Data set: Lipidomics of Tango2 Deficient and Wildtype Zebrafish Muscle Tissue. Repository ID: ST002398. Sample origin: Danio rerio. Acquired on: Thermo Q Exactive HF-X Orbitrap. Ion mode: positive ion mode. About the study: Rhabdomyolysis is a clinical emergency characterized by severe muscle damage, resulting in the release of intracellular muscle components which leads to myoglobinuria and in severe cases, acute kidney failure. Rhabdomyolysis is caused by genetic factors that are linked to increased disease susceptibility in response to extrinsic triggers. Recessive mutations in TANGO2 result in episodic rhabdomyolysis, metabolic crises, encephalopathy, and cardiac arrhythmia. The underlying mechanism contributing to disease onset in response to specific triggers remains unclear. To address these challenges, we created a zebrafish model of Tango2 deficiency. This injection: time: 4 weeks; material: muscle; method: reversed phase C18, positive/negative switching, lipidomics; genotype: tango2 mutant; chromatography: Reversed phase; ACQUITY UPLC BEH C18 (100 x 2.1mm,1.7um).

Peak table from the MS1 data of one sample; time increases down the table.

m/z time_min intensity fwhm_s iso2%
1596.1970 10.70 8.1e7 11 -
504.3450 10.70 5.4e6 8 -
226.1202 10.70 5.1e6 20 -
1478.1554 10.74 5.0e7 6 49
719.5774 10.74 3.9e7 7 -
218.8188 10.74 1.8e7 59 -
1551.1906 10.74 1.1e7 11 -
496.3400 10.74 8.0e6 16 -
1504.1719 10.76 7.4e7 6 52
264.2687 10.76 4.7e7 6 -
1510.1193 10.76 4.1e7 6 56
1466.1541 10.76 2.6e7 6 -
538.5200 10.76 1.2e7 5 -
218.8224 10.76 1.2e7 12 -
1499.1243 10.76 1.1e7 5 -
359.2579 10.76 5.8e6 9 -
798.5396 10.76 5.7e6 5 -
738.5443 10.78 6.0e7 6 10
764.5593 10.78 4.9e7 6 -
1530.1904 10.78 4.1e7 6 -
783.6403 10.78 2.8e7 7 -
1543.1995 10.78 2.5e7 5 -
1491.1890 10.78 1.6e7 5 -
502.4987 10.78 1.3e7 5 -
337.2738 10.78 9.1e6 12 -
392.2924 10.78 6.6e6 6 -
597.5244 10.78 6.3e6 11 -
680.5696 10.78 3.7e6 11 -
818.6069 10.80 7.5e7 5 -
780.5542 10.80 6.6e7 6 -
772.5843 10.80 6.0e7 11 -
838.5604 10.80 5.5e7 10 -
550.6293 10.80 5.3e7 6 -
671.5611 10.80 4.5e7 7 -
1492.1762 10.80 4.3e7 6 -
1518.1921 10.80 3.7e7 6 -
639.5355 10.80 3.2e7 6 -
609.5269 10.80 3.2e7 6 -
1624.2283 10.80 2.3e7 18 44
1609.2017 10.80 2.1e7 6 -
860.6183 10.80 1.6e7 20 -
874.6317 10.80 1.5e7 7 -
768.5910 10.80 1.3e7 5 -
387.2896 10.80 1.3e7 5 -
623.5398 10.80 9.8e6 5 -
741.5923 10.80 4.0e6 6 -
335.2581 10.82 8.2e7 6 -
808.5838 10.82 6.3e7 9 -
842.6280 10.82 5.3e7 6 17
645.5456 10.82 4.7e7 7 -
591.4992 10.82 4.4e7 6 -
1634.2175 10.82 4.3e7 6 59
573.4883 10.82 3.9e7 6 -
608.5259 10.82 3.8e7 6 -
806.6077 10.82 3.3e7 9 -
1537.1363 10.82 3.0e7 6 -
1620.2009 10.82 2.1e7 9 -
1563.1464 10.82 1.4e7 5 -
747.5721 10.82 1.4e7 22 -
261.2213 10.82 1.1e7 6 -
1592.1898 10.82 9.0e6 11 -
1646.2135 10.82 6.3e6 6 -
1630.2168 10.82 5.1e6 7 -
634.5412 10.84 7.6e7 7 14
599.5041 10.84 6.1e7 7 15
339.2895 10.84 6.1e7 12 -
663.4545 10.84 2.4e7 36 -
1567.1551 10.84 1.4e7 5 -
606.5531 10.84 1.2e7 10 -
1628.2245 10.84 8.9e6 6 -
615.5351 10.84 6.9e6 13 -
865.5782 10.84 5.6e6 32 -
700.5283 10.84 4.2e6 17 -
763.5491 10.84 4.0e6 9 -
846.6386 10.86 4.0e7 6 -
964.6792 10.86 3.4e7 6 26
756.5537 10.86 2.1e7 18 -
1504.1320 10.86 1.6e7 7 -
861.6215 10.86 7.7e6 24 -
524.3718 10.86 5.8e6 6 -
1606.2187 10.89 7.6e7 5 60
1554.1498 10.89 7.2e7 6 52
1529.1353 10.89 2.0e7 9 -
1482.1553 10.89 1.4e7 9 -
551.5039 10.89 1.2e7 6 -
692.5223 10.89 8.3e6 5 -
1502.1156 10.89 4.9e6 26 -
1478.1224 10.89 4.7e6 10 -
1568.2014 10.91 7.6e7 6 -
1496.1677 10.91 7.1e7 6 50
1486.0859 10.91 7.1e7 6 48
815.6310 10.91 5.3e7 16 -
1512.1001 10.91 4.9e7 6 45
1516.1334 10.91 4.4e7 6 -
1562.1132 10.91 4.3e7 5 20
1581.2034 10.91 2.8e7 21 -
341.3052 10.91 1.6e7 7 -
726.5428 10.91 1.6e7 7 -
1640.2386 10.91 1.4e7 6 64
1466.1193 10.91 9.0e6 6 -
330.2790 10.91 8.5e6 6 -
310.3104 10.91 5.0e6 22 -
308.2947 10.91 4.8e6 6 -
1484.1579 10.91 4.4e6 15 -
1542.1499 10.93 7.6e7 7 48
1508.1689 10.93 7.0e7 17 40
809.6252 10.93 3.6e7 12 -
790.5379 10.93 1.6e7 7 -
1462.0866 10.93 1.1e7 7 50
1436.0710 10.93 9.5e6 5 -
1564.2153 10.93 6.6e6 7 -
658.5407 10.95 5.0e7 7 14
1571.2199 10.95 4.5e7 6 -
641.5147 10.95 4.2e7 7 16
313.2737 10.95 4.0e7 13 -
1583.2189 10.95 2.6e7 10 -
1492.1351 10.95 2.6e7 6 -
1637.2329 10.95 1.9e7 9 47
311.2368 10.95 8.9e6 7 -
1616.2352 10.95 8.1e6 5 -
623.5034 10.95 7.5e6 9 -
780.6107 10.95 6.8e6 5 -
510.3556 10.95 5.5e6 13 -
293.2261 10.95 4.3e6 6 -
1584.2016 10.97 4.0e7 10 -
684.5570 10.97 3.6e7 9 15
667.5306 10.97 2.5e7 7 -
1764.2888 10.97 2.2e7 5 88
282.2792 10.97 1.5e7 7 -
848.6564 10.97 1.2e7 9 -
1656.2302 10.97 1.1e7 6 59
1632.2298 10.97 1.0e7 12 -
1604.1745 10.97 9.0e6 5 -
649.5185 10.97 5.9e6 12 -
788.5427 10.97 4.6e6 12 -
1586.2124 10.99 7.8e7 12 49
758.6067 10.99 7.0e7 10 -
558.5247 10.99 5.4e7 6 -
803.6343 10.99 3.4e7 9 -
537.5353 10.99 2.5e7 7 -
1623.2161 10.99 2.2e7 31 -
1648.2250 10.99 1.9e7 6 56
1672.2297 10.99 1.8e7 5 73
1545.1044 10.99 1.6e7 6 -
795.6426 10.99 1.4e7 5 -
1557.2064 10.99 1.3e7 9 -
576.5359 10.99 9.2e6 7 -
841.5795 10.99 8.6e6 31 -
858.5947 10.99 6.8e6 11 -
1739.2749 10.99 6.4e6 5 -
1621.2279 10.99 4.5e6 7 -
1646.2335 10.99 4.5e6 5 -
385.2739 11.01 5.5e7 9 -
534.5248 11.01 3.4e7 6 -
802.5765 11.01 1.7e7 7 -
540.5355 11.01 1.7e7 6 -
278.2843 11.01 1.1e7 6 -
516.5146 11.01 6.0e6 4 -
284.2949 11.01 5.7e6 6 -
354.2793 11.01 5.5e6 5 -
762.5472 11.01 4.8e6 5 -
250.2529 11.01 4.5e6 7 -
1579.1469 11.01 4.5e6 6 -
561.4874 11.01 4.1e6 17 -
665.5511 11.03 5.0e7 6 -
794.6065 11.03 4.8e7 9 -
392.2925 11.03 4.2e7 7 -
797.6568 11.03 3.5e7 5 -
294.3156 11.03 2.4e7 7 -
798.5430 11.03 1.8e7 6 -
1583.1158 11.03 1.5e7 4 -
1540.1201 11.03 1.4e7 9 -
790.6351 11.03 1.2e7 5 -
522.5253 11.03 1.1e7 7 -
1577.1470 11.03 9.7e6 5 -
508.2826 11.03 9.2e6 7 -
740.6024 11.03 5.5e6 12 -
1520.1007 11.05 7.4e7 6 -
764.5598 11.05 5.7e7 14 -
769.6232 11.05 5.6e7 6 -
821.6592 11.05 4.4e7 5 -
1526.1446 11.05 1.8e7 7 -
688.5271 11.05 9.9e6 11 -
1483.1569 11.05 8.2e6 16 -
1570.1169 11.05 7.2e6 16 -
767.5417 11.05 6.0e6 22 -
670.6350 11.05 5.0e6 11 -
378.2767 11.05 4.1e6 10 -
1615.2320 11.05 4.1e6 11 -
306.2793 11.05 3.7e6 6 -
752.5597 11.07 8.0e7 7 -
718.5743 11.07 7.0e7 7 -
1518.1775 11.07 6.5e7 6 -
1575.2163 11.07 3.5e7 11 -
1488.0998 11.07 2.9e7 6 47
1493.1734 11.07 2.6e7 5 -
733.6246 11.07 2.2e7 6 -
622.5417 11.07 1.2e7 6 -
623.5421 11.07 1.1e7 10 -
835.6731 11.07 9.9e6 5 -
